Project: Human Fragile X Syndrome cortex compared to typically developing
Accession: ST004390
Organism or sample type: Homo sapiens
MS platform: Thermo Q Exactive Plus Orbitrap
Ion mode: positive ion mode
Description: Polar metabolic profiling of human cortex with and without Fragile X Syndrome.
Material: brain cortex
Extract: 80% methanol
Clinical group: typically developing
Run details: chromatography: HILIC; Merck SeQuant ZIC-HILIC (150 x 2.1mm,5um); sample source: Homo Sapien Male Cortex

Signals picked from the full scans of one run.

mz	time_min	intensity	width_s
144.982	1.78	2.5e6	7
522.355	1.78	1.5e6	27
524.371	1.78	1.2e6	30
146.980	1.78	1.1e6	7
496.339	1.80	9.7e6	26
191.143	1.80	1.1e6	17
195.102	1.80	7.1e5	16
255.159	1.82	4.1e6	10
272.185	1.82	1.1e6	9
195.138	1.82	1.0e6	13
215.154	1.87	4.8e6	6
155.154	1.87	4.1e6	6
104.107	1.87	3.3e6	6
157.079	1.87	2.8e6	6
185.111	1.87	1.6e6	6
107.049	1.87	1.5e6	14
111.081	1.87	1.1e6	17
558.561	1.87	9.1e5	7
548.540	1.87	9.0e5	6
530.529	1.87	8.7e5	7
113.060	1.87	8.5e5	16
279.093	1.87	7.8e5	6
576.571	1.87	7.5e5	6
163.112	1.90	8.5e6	13
204.105	1.90	5.7e6	9
290.269	1.90	5.1e6	17
135.080	1.90	1.4e6	17
179.107	1.90	9.3e5	16
137.096	1.90	9.0e5	14
258.116	1.90	7.5e5	16
139.112	1.90	7.1e5	16
153.091	1.90	6.7e5	22
123.081	1.92	6.6e6	12
97.065	1.92	2.5e6	13
169.086	1.92	1.5e6	12
115.076	1.92	1.4e6	13
95.086	1.92	1.1e6	19
121.101	1.92	1.1e6	16
101.060	1.92	8.7e5	13
141.091	1.92	8.6e5	16
99.044	1.92	8.4e5	13
109.101	1.92	8.3e5	19
139.075	1.92	7.6e5	16
165.091	1.92	7.5e5	16
155.107	1.92	7.5e5	16
109.065	1.92	7.3e5	17
211.133	1.92	6.7e5	17
227.128	1.94	9.0e5	17
226.180	1.97	2.6e6	9
183.102	1.97	1.5e6	12
244.191	1.97	9.5e5	9
190.090	1.99	1.6e6	6
279.170	1.99	8.8e5	9
216.105	1.99	7.0e5	9
234.116	1.99	6.7e5	7
245.186	2.02	1.9e6	9
156.138	2.02	9.3e5	13
344.228	2.02	9.1e5	7
657.234	2.04	4.6e6	7
274.092	2.04	3.3e6	9
292.102	2.04	1.3e6	9
274.110	2.04	1.2e6	7
283.175	2.04	1.1e6	6
86.097	2.04	8.7e5	58
132.011	2.04	8.4e5	17
300.201	2.04	8.3e5	6
220.097	2.07	5.5e6	7
231.170	2.07	3.4e6	7
238.107	2.07	2.6e6	6
218.084	2.07	2.3e6	6
239.149	2.07	2.1e6	6
204.123	2.07	1.9e6	7
216.069	2.07	1.9e6	6
120.081	2.07	1.5e6	7
158.118	2.07	1.4e6	13
245.138	2.07	1.3e6	6
275.142	2.07	1.3e6	6
402.233	2.07	1.2e6	4
176.074	2.07	1.1e6	6
358.207	2.07	9.4e5	4
446.259	2.07	7.1e5	6
192.102	2.07	7.0e5	6
144.982	2.09	2.6e6	6
171.113	2.09	1.8e6	39
146.980	2.09	1.2e6	6
185.128	2.09	7.2e5	17
186.112	2.11	4.7e6	28
195.123	2.11	2.3e6	20
162.058	2.14	1.1e6	4
212.095	2.19	1.4e7	59
171.113	2.19	2.2e6	146
162.058	2.28	3.0e6	39
114.092	2.31	9.0e6	17
113.108	2.31	1.3e6	17
265.118	2.33	2.3e6	62
100.076	2.40	1.1e6	7
113.108	2.43	1.4e6	20
152.071	2.48	2.4e6	17
144.065	2.48	2.1e6	38
83.061	2.48	7.6e5	17
151.096	2.55	7.6e6	29
89.060	2.55	1.3e6	29
204.069	2.57	1.3e6	58
192.069	2.62	2.0e6	56
100.076	2.62	2.0e6	17
181.072	2.62	1.6e6	22
168.123	2.65	7.8e5	28
148.043	2.72	9.2e5	9
171.149	2.77	8.3e6	26
158.096	2.77	4.3e6	17
155.154	2.77	3.5e6	10
178.123	2.77	3.4e6	44
157.079	2.77	3.4e6	6
144.982	2.77	3.0e6	6
215.154	2.77	2.8e6	10
146.980	2.77	1.5e6	6
185.111	2.77	1.5e6	6
111.092	2.77	1.2e6	6
279.093	2.77	1.1e6	6
114.066	2.84	3.9e6	7
172.097	2.89	2.2e6	22
74.097	2.91	3.9e6	10
178.122	2.96	3.6e6	12
123.055	2.98	2.0e8	12
172.097	2.98	2.5e6	6
148.043	2.98	2.5e6	16
124.052	2.98	1.6e6	7
171.149	3.01	8.2e6	19
144.982	3.01	6.3e6	4
157.079	3.01	2.9e6	6
215.154	3.01	2.9e6	6
153.066	3.01	2.8e6	9
199.180	3.01	2.8e6	56
558.560	3.01	2.0e6	7
530.529	3.01	1.7e6	4
111.092	3.01	1.6e6	16
185.111	3.01	1.3e6	6
279.093	3.01	8.9e5	9
158.154	3.01	6.8e5	165
74.097	3.03	2.0e6	6
144.065	3.03	1.7e6	23
123.051	3.03	1.6e6	10
80.050	3.03	1.4e6	14
123.041	3.06	6.8e5	7
123.051	3.08	1.3e6	17
153.066	3.10	4.9e6	6
174.058	3.13	6.8e5	72
246.170	3.15	2.0e6	54
130.086	3.15	1.3e6	25
74.097	3.18	7.7e6	23
155.154	3.18	4.0e6	6
88.076	3.18	3.7e6	146
215.154	3.18	3.1e6	6
86.097	3.18	2.1e6	6
104.107	3.18	2.0e6	6
172.112	3.18	7.9e5	6
159.100	3.18	6.7e5	6
153.066	3.20	6.5e6	9
144.982	3.20	3.0e6	6
116.071	3.22	2.2e6	9
203.139	3.27	6.8e5	81
171.149	3.30	6.8e6	16
144.982	3.30	5.0e6	6
157.079	3.30	2.9e6	6
146.980	3.30	2.2e6	6
185.111	3.30	1.3e6	7
139.123	3.30	1.2e6	38
148.043	3.35	4.8e6	30
151.061	3.37	1.1e6	9
150.058	3.39	8.7e5	77
176.037	3.42	1.4e6	58
98.985	3.42	1.1e6	88
171.149	3.44	5.9e6	13
116.071	3.47	6.4e6	22
151.061	3.47	1.7e6	6
151.061	3.56	1.9e6	25
170.081	3.59	4.1e6	10
142.086	3.66	1.3e6	30
170.081	3.73	5.8e6	45
113.108	3.73	1.9e6	68
144.982	3.78	3.5e6	9
104.107	3.78	1.7e6	9
139.123	3.78	1.3e6	16
158.096	3.81	5.4e6	6
215.154	3.81	3.6e6	6
155.154	3.81	3.5e6	6
111.092	3.81	1.7e6	17
185.111	3.81	1.1e6	6
172.112	3.81	7.7e5	6
271.074	3.83	2.2e6	39
232.154	3.90	7.1e6	51
247.144	3.90	8.6e5	23
229.154	3.93	2.3e6	81
171.149	3.95	5.6e6	13
144.982	3.95	2.9e6	6
146.980	3.95	1.4e6	6
234.077	3.97	1.5e6	26
137.046	3.97	1.5e6	10
189.123	4.00	1.5e6	33
269.160	4.02	7.9e5	51
279.094	4.07	1.0e6	26
137.046	4.10	3.2e6	7
139.123	4.10	1.5e6	27
111.092	4.10	1.5e6	25
268.104	4.14	2.7e6	26
236.091	4.14	1.4e6	32
137.046	4.19	3.9e6	13
251.077	4.22	2.1e6	20
257.113	4.24	5.6e7	25
242.100	4.24	1.6e6	39
178.123	4.26	1.0e7	69
171.149	4.26	5.1e6	20
158.096	4.26	2.6e6	7
176.038	4.26	1.1e6	26
219.134	4.26	8.3e5	39
113.108	4.29	2.2e6	30
144.065	4.29	1.1e6	9
123.056	4.31	1.5e6	12
260.160	4.31	7.8e5	40
139.123	4.34	1.6e6	7
229.064	4.34	1.3e6	27
191.048	4.34	8.1e5	30
212.102	4.34	7.2e5	55
144.982	4.36	2.4e6	12
136.062	4.36	2.3e6	10
74.097	4.38	8.1e6	4
202.107	4.38	1.0e6	49
100.112	4.38	6.7e5	120
134.027	4.41	1.1e7	23
370.172	4.41	6.8e5	16
220.118	4.43	2.1e7	48
88.022	4.43	4.5e6	26
136.062	4.43	2.9e6	10
215.139	4.43	1.4e6	33
121.084	4.43	7.5e5	7
179.126	4.46	1.2e6	72
86.060	4.46	8.9e5	7
103.055	4.46	8.2e5	9
139.123	4.48	1.7e6	7
111.092	4.48	1.5e6	100
113.108	4.50	2.2e6	14
115.063	4.53	2.3e6	10
218.138	4.55	3.7e6	37
139.123	4.55	1.5e6	10
88.076	4.58	2.3e6	7
114.062	4.62	2.4e6	17
103.055	4.62	1.8e6	10
136.048	4.65	1.1e6	20
114.061	4.65	9.4e5	22
144.065	4.67	1.8e6	23
144.982	4.67	9.7e5	6
289.046	4.67	6.9e5	12
114.066	4.70	3.1e8	16
227.125	4.70	1.1e7	17
115.063	4.72	3.6e6	19
103.054	4.72	3.4e6	4
166.072	4.72	1.9e6	26
144.065	4.77	2.0e6	16
86.060	4.77	1.1e6	19
241.154	4.79	1.3e6	39
131.049	4.79	1.2e6	9
120.076	4.79	9.2e5	10
137.046	4.84	1.2e7	4
91.055	4.84	1.2e6	19
120.084	4.84	8.8e5	17
107.049	4.84	8.5e5	19
166.092	4.84	7.5e5	16
131.049	4.86	1.8e6	10
234.077	4.86	1.6e6	17
120.081	4.89	1.2e8	16
166.086	4.89	1.1e8	16
103.055	4.89	1.0e7	16
229.154	4.89	3.1e6	37
118.065	4.89	3.1e6	16
88.076	4.89	2.6e6	17
149.060	4.89	1.8e6	16
123.055	4.89	1.2e6	17
171.149	4.91	4.0e6	11
86.097	4.91	1.6e6	6
137.046	4.94	1.4e8	6
144.982	4.94	1.3e6	9
113.035	4.94	1.1e6	19
72.081	4.94	7.8e5	43
255.145	4.94	7.2e5	27
146.980	4.94	6.7e5	7
98.984	4.96	1.0e6	29
175.108	4.96	8.5e5	26
125.071	4.96	7.8e5	20
200.128	4.96	7.8e5	34
74.097	4.98	4.2e6	24
302.124	4.98	4.0e6	11
86.060	4.98	1.4e6	14
119.035	4.98	7.6e5	7
121.084	5.01	4.2e6	6
113.108	5.01	2.4e6	16
158.081	5.01	1.6e6	33
141.066	5.01	1.4e6	30
88.076	5.03	3.2e6	26
98.984	5.03	1.2e6	31
180.032	5.03	1.1e6	20
149.023	5.05	1.1e6	38
86.097	5.08	9.8e6	9
119.035	5.08	1.4e6	6
104.071	5.08	1.2e6	37
137.050	5.13	2.8e6	23
175.002	5.15	3.8e6	33
137.040	5.15	3.5e6	14
182.104	5.15	2.1e6	20
137.063	5.15	9.9e5	9
137.054	5.15	7.7e5	23
139.123	5.17	1.5e6	44
137.046	5.20	5.1e8	16
138.043	5.20	7.6e6	23
157.079	5.20	2.3e6	7
119.035	5.20	1.9e6	14
185.111	5.20	1.1e6	6
215.154	5.20	9.4e5	9
86.097	5.22	2.5e7	8
273.084	5.22	2.0e6	18
110.035	5.22	1.6e6	21
262.165	5.22	1.1e6	34
148.097	5.22	8.4e5	26
159.028	5.24	2.7e7	30
137.031	5.24	9.4e5	7
296.069	5.24	8.4e5	26
268.140	5.27	7.9e6	20
86.097	5.29	3.6e7	4
169.097	5.29	7.9e5	24
295.066	5.31	7.3e6	27
209.092	5.31	1.0e6	17
171.149	5.34	3.6e6	16
174.076	5.34	1.1e6	33
132.102	5.39	8.4e7	23
86.097	5.39	4.0e7	14
144.102	5.39	3.5e6	21
130.050	5.41	2.1e6	16
228.098	5.41	1.8e6	34
171.149	5.50	3.9e6	8
130.050	5.53	2.8e6	7
74.097	5.53	2.4e6	7
144.982	5.53	7.3e5	8
204.123	5.55	7.8e7	26
76.076	5.55	1.5e6	10
162.076	5.55	1.3e6	24
85.029	5.55	7.9e5	9
227.114	5.55	7.8e5	40
119.090	5.57	8.2e6	7
186.112	5.57	3.6e6	18
133.032	5.57	2.0e6	7
118.081	5.60	1.4e6	26
104.053	5.62	1.5e6	6
76.076	5.62	1.4e6	9
86.097	5.65	3.1e7	6
150.058	5.65	1.5e7	7
120.090	5.65	1.6e6	14
130.086	5.65	9.9e5	20
193.155	5.65	7.4e5	24
241.079	5.67	2.3e6	23
198.087	5.67	2.1e6	19
86.097	5.69	3.7e7	13
133.105	5.69	4.0e6	21
88.076	5.69	2.5e6	26
137.046	5.72	3.2e7	11
219.097	5.72	6.4e6	16
118.083	5.72	2.5e6	21
130.050	5.74	5.1e6	23
291.070	5.74	3.5e6	23
84.045	5.74	1.2e6	27
118.086	5.76	3.7e8	23
269.088	5.76	2.3e6	20
119.083	5.76	1.4e6	19
559.150	5.76	1.2e6	17
184.064	5.76	7.0e5	16
235.165	5.79	2.6e6	16
307.044	5.79	2.0e6	23
155.154	5.79	1.8e6	6
157.079	5.79	1.7e6	7
215.154	5.79	1.7e6	7
257.147	5.79	1.4e6	9
185.111	5.79	9.2e5	9
156.042	5.79	8.6e5	9
279.093	5.79	7.1e5	9
150.058	5.81	5.3e7	10
133.032	5.81	2.1e7	10
248.149	5.81	5.8e6	26
118.092	5.81	1.3e6	16
247.092	5.84	3.1e6	23
102.055	5.84	1.3e6	16
104.053	5.86	7.1e6	17
171.149	5.86	3.8e6	20
175.071	5.86	2.6e6	19
146.060	5.86	1.3e6	9
133.032	5.88	2.2e7	7
87.027	5.88	7.1e5	19
188.070	5.93	2.9e7	19
205.097	5.93	1.6e7	19
144.081	5.93	8.5e5	19
118.066	5.96	8.7e5	20
146.060	5.98	1.7e6	12
273.090	5.98	1.1e6	27
